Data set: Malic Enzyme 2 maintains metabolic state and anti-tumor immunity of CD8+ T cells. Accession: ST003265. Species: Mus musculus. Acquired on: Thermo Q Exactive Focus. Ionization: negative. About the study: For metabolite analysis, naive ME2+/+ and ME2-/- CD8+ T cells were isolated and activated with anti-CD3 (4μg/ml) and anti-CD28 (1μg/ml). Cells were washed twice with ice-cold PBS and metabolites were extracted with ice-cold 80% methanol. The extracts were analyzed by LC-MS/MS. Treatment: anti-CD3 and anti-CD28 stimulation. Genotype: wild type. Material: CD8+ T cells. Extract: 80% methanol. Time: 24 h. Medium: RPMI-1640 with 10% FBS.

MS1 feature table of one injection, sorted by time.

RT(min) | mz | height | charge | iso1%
13.48 | 179.038 | 1.9e5 | - | -
13.48 | 154.012 | 1.8e5 | - | -
13.50 | 128.036 | 9.8e5 | - | -
13.50 | 171.103 | 5.8e5 | - | -
13.50 | 246.030 | 2.7e5 | - | -
13.50 | 172.143 | 1.6e5 | - | -
13.52 | 74.025 | 9.9e5 | - | -
13.52 | 212.054 | 4.3e5 | 1 | 8
13.52 | 215.029 | 2.2e5 | - | -
13.52 | 519.077 | 1.9e5 | - | -
13.52 | 497.095 | 1.6e5 | - | -
13.54 | 244.014 | 4.7e5 | 1 | 13
13.54 | 231.024 | 2.5e5 | - | -
13.54 | 315.082 | 2.2e5 | - | -
13.54 | 228.049 | 1.9e5 | - | -
13.54 | 288.041 | 1.8e5 | - | -
13.54 | 323.048 | 1.7e5 | - | -
13.54 | 307.075 | 1.6e5 | - | -
13.54 | 216.997 | 1.4e5 | - | -
13.54 | 345.030 | 1.4e5 | - | -
13.56 | 130.088 | 5.2e5 | - | -
13.56 | 301.066 | 1.9e5 | - | -
13.56 | 404.046 | 1.8e5 | - | -
13.58 | 188.057 | 1.7e5 | - | -
13.63 | 118.051 | 2.4e6 | 1 | 4
13.63 | 106.041 | 5.1e5 | - | -
13.63 | 272.089 | 4.5e5 | - | -
13.63 | 200.054 | 2.6e5 | - | -
13.63 | 203.029 | 1.9e5 | - | -
13.63 | 308.099 | 1.7e5 | - | -
13.63 | 217.010 | 1.4e5 | - | -
13.63 | 210.960 | 1.4e5 | - | -
13.65 | 203.023 | 4.6e5 | - | -
13.65 | 374.993 | 2.1e5 | - | -
13.67 | 128.036 | 8.4e5 | - | -
13.69 | 176.984 | 3.1e5 | - | -
13.71 | 378.135 | 2.6e5 | - | -
13.71 | 222.915 | 1.7e5 | - | -
13.73 | 174.041 | 2.7e5 | - | -
13.73 | 236.993 | 2.7e5 | - | -
13.73 | 165.020 | 2.4e5 | - | -
13.73 | 179.038 | 1.9e5 | - | -
13.73 | 338.999 | 1.4e5 | - | -
13.75 | 172.958 | 5.1e5 | - | -
13.75 | 147.030 | 5.1e5 | - | -
13.75 | 176.984 | 3.4e5 | - | -
13.75 | 236.016 | 2.6e5 | - | -
13.75 | 90.971 | 2.4e5 | - | -
13.75 | 216.998 | 1.9e5 | - | -
13.75 | 164.039 | 1.9e5 | - | -
13.75 | 322.968 | 1.7e5 | - | -
13.75 | 324.051 | 1.5e5 | - | -
13.78 | 256.996 | 3.6e5 | - | -
13.80 | 252.970 | 2.3e5 | - | -
13.82 | 156.028 | 5.7e5 | - | -
13.82 | 190.004 | 4.6e5 | - | -
13.82 | 216.037 | 2.5e5 | - | -
13.84 | 232.014 | 1.1e6 | 1 | 7
13.84 | 132.982 | 6.0e5 | - | -
13.84 | 146.065 | 3.8e5 | - | -
13.84 | 305.065 | 3.1e5 | - | -
13.84 | 382.076 | 2.0e5 | - | -
13.84 | 221.031 | 1.7e5 | - | -
13.87 | 103.004 | 6.8e5 | - | -
13.87 | 664.119 | 5.6e5 | - | -
13.87 | 286.051 | 3.4e5 | - | -
13.87 | 273.009 | 2.2e5 | - | -
13.89 | 202.988 | 1.9e6 | - | -
13.89 | 116.935 | 1.0e6 | - | -
13.89 | 167.044 | 6.9e5 | - | -
13.89 | 220.996 | 5.3e5 | - | -
13.89 | 341.110 | 4.7e5 | - | -
13.89 | 230.040 | 4.1e5 | - | -
13.89 | 249.047 | 3.4e5 | - | -
13.89 | 326.043 | 2.4e5 | - | -
13.89 | 195.051 | 2.0e5 | - | -
13.89 | 260.072 | 1.7e5 | - | -
13.89 | 404.105 | 1.4e5 | - | -
13.91 | 131.046 | 2.2e6 | - | -
13.91 | 227.065 | 1.0e6 | 1 | 9
13.91 | 352.998 | 7.8e5 | - | -
13.91 | 336.079 | 6.8e5 | - | -
13.91 | 313.114 | 5.7e5 | - | -
13.91 | 354.995 | 3.8e5 | - | -
13.91 | 187.010 | 3.7e5 | - | -
13.91 | 299.098 | 2.2e5 | - | -
13.91 | 358.062 | 2.1e5 | - | -
13.91 | 306.058 | 1.9e5 | - | -
13.93 | 337.064 | 2.4e6 | 1 | 10
13.93 | 114.936 | 1.8e6 | - | -
13.93 | 115.004 | 1.7e6 | - | -
13.93 | 314.098 | 1.5e6 | 1 | 13
13.93 | 353.029 | 1.5e6 | - | -
13.93 | 359.046 | 1.1e6 | - | -
13.93 | 121.030 | 1.0e6 | - | -
13.93 | 250.031 | 6.4e5 | - | -
13.93 | 231.024 | 6.0e5 | - | -
13.93 | 130.088 | 5.7e5 | - | -
13.93 | 202.004 | 4.7e5 | - | -
13.93 | 303.052 | 4.3e5 | - | -
13.93 | 243.030 | 4.0e5 | - | -
13.93 | 519.077 | 3.7e5 | - | -
13.93 | 301.066 | 3.1e5 | - | -
13.93 | 288.121 | 2.2e5 | - | -
13.93 | 109.041 | 2.0e5 | - | -
13.93 | 284.007 | 1.8e5 | - | -
13.93 | 238.892 | 1.6e5 | - | -
13.93 | 112.041 | 1.4e5 | - | -
13.95 | 331.047 | 1.8e6 | - | -
13.95 | 127.052 | 1.6e6 | 1 | 8
13.95 | 353.038 | 1.5e6 | - | -
13.95 | 228.049 | 1.0e6 | - | -
13.95 | 497.095 | 8.7e5 | - | -
13.95 | 375.020 | 7.9e5 | - | -
13.95 | 491.077 | 6.0e5 | - | -
13.95 | 228.037 | 5.4e5 | - | -
13.95 | 98.025 | 5.4e5 | - | -
13.95 | 147.043 | 5.1e5 | - | -
13.95 | 513.059 | 4.6e5 | - | -
13.95 | 386.034 | 3.3e5 | - | -
13.95 | 352.054 | 3.2e5 | - | -
13.95 | 300.082 | 2.9e5 | - | -
13.95 | 326.018 | 2.7e5 | - | -
13.95 | 85.030 | 2.4e5 | - | -
13.95 | 228.099 | 2.1e5 | - | -
13.95 | 173.009 | 1.9e5 | - | -
13.95 | 100.041 | 1.7e5 | - | -
13.95 | 177.092 | 1.5e5 | - | -
13.97 | 331.056 | 2.0e6 | 1 | 10
13.97 | 71.014 | 9.1e5 | - | -
13.97 | 307.075 | 8.8e5 | - | -
13.97 | 403.556 | 7.3e5 | - | -
13.97 | 404.045 | 7.2e5 | - | -
13.97 | 288.066 | 6.8e5 | - | -
13.97 | 369.012 | 6.7e5 | - | -
13.97 | 96.960 | 6.6e5 | - | -
13.97 | 390.994 | 6.4e5 | - | -
13.97 | 330.071 | 5.8e5 | - | -
13.97 | 72.993 | 5.3e5 | - | -
13.97 | 254.079 | 4.6e5 | - | -
13.97 | 135.019 | 4.5e5 | - | -
13.97 | 369.003 | 4.3e5 | - | -
13.97 | 535.051 | 4.0e5 | - | -
13.97 | 331.072 | 3.6e5 | - | -
13.97 | 133.011 | 3.2e5 | - | -
13.97 | 129.020 | 2.6e5 | - | -
13.97 | 341.992 | 2.4e5 | - | -
13.97 | 491.087 | 2.4e5 | - | -
13.97 | 76.520 | 2.1e5 | - | -
13.97 | 324.094 | 2.1e5 | - | -
13.97 | 282.252 | 1.5e5 | - | -
13.97 | 126.056 | 1.3e5 | - | -
13.99 | 134.018 | 1.8e6 | - | -
13.99 | 266.005 | 1.1e6 | - | -
13.99 | 213.050 | 3.2e5 | - | -
13.99 | 133.018 | 2.9e5 | - | -
13.99 | 316.056 | 2.9e5 | - | -
13.99 | 368.028 | 2.7e5 | - | -
13.99 | 289.036 | 2.2e5 | - | -
13.99 | 244.023 | 2.1e5 | - | -
13.99 | 317.040 | 2.0e5 | - | -
13.99 | 345.031 | 1.6e5 | - | -
13.99 | 229.015 | 1.5e5 | - | -
13.99 | 338.038 | 1.4e5 | - | -
13.99 | 133.035 | 1.3e5 | - | -
14.02 | 114.936 | 2.1e6 | - | -
14.02 | 381.989 | 1.7e6 | - | -
14.02 | 113.036 | 1.4e6 | - | -
14.02 | 281.979 | 1.2e6 | - | -
14.02 | 171.103 | 7.1e5 | - | -
14.02 | 366.015 | 6.9e5 | - | -
14.02 | 243.039 | 5.3e5 | - | -
14.02 | 183.018 | 4.5e5 | - | -
14.02 | 219.008 | 2.8e5 | - | -
14.02 | 95.025 | 2.6e5 | - | -
14.02 | 354.012 | 2.3e5 | - | -
14.02 | 280.995 | 1.9e5 | - | -
14.02 | 251.006 | 1.7e5 | - | -
14.04 | 115.040 | 8.5e5 | - | -
14.04 | 229.024 | 6.2e5 | - | -
14.04 | 169.002 | 2.7e5 | - | -
14.04 | 383.987 | 2.1e5 | - | -
14.04 | 239.969 | 1.9e5 | - | -
14.04 | 186.039 | 1.5e5 | - | -
14.04 | 274.045 | 1.3e5 | - | -
14.06 | 202.013 | 3.8e5 | - | -
14.06 | 72.009 | 2.4e5 | - | -
14.06 | 203.991 | 1.5e5 | - | -
14.06 | 133.027 | 1.4e5 | - | -
14.06 | 302.040 | 1.3e5 | - | -
14.08 | 251.990 | 1.6e6 | 1 | 6
14.08 | 253.948 | 1.1e6 | - | -
14.08 | 229.999 | 9.6e5 | 1 | 12
14.08 | 75.009 | 8.2e5 | - | -
14.08 | 378.936 | 8.1e5 | - | -
14.08 | 114.020 | 7.8e5 | - | -
14.08 | 340.980 | 6.6e5 | - | -
14.08 | 303.024 | 6.0e5 | - | -
14.08 | 323.930 | 5.2e5 | - | -
14.08 | 327.976 | 4.0e5 | - | -
